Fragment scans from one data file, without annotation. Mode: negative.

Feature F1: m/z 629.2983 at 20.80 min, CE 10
strong (>30%): 331.1766

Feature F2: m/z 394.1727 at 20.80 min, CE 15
strong (>30%): 61.9882 331.1765

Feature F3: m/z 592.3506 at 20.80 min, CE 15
strong (>30%): 592.3500
weak (<5%): 113.0241 175.0246 367.1585 193.0352

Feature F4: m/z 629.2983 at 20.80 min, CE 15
strong (>30%): 331.1766

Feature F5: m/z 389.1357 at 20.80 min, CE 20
strong (>30%): 331.1765 389.1356
weak (<5%): 113.0243 213.1497

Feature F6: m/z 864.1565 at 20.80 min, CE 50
strong (>30%): 114.9467 171.9444 186.9316 184.9523 141.9338 170.0718 72.9910
medium (5-30%): 168.9574 71.0117 113.9389 85.0274 113.0223 212.9474 142.9417

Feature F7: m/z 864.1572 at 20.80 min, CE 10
strong (>30%): 864.1564
medium (5-30%): 634.0620 518.0511 405.1184
weak (<5%): 457.2056 533.0380 458.0296 519.0572 635.0667 592.0505 804.1353 360.9854 175.0230 437.1786

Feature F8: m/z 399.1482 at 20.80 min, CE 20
strong (>30%): 399.1480
weak (<5%): 113.0235 271.1367 320.1497 327.0543 223.0966 227.1466 162.0220

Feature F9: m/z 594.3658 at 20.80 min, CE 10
strong (>30%): 594.3647
weak (<5%): 593.3524

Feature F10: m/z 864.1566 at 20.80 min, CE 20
strong (>30%): 458.0292 518.0503 287.9559 634.0616 403.9669 245.9452 533.0374
medium (5-30%): 225.9553 227.9345 171.9446 459.0339 175.0229 113.0225 519.0543

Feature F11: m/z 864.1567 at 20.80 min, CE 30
strong (>30%): 403.9670 287.9559 171.9446 186.9318 225.9554 113.0225 300.9638 245.9453
medium (5-30%): 227.9346 260.9324 184.9525 458.0293 302.9430 384.0289

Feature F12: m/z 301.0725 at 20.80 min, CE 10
strong (>30%): 301.0719
weak (<5%): 257.0938 282.9955

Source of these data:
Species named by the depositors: Homo sapiens
Dataset: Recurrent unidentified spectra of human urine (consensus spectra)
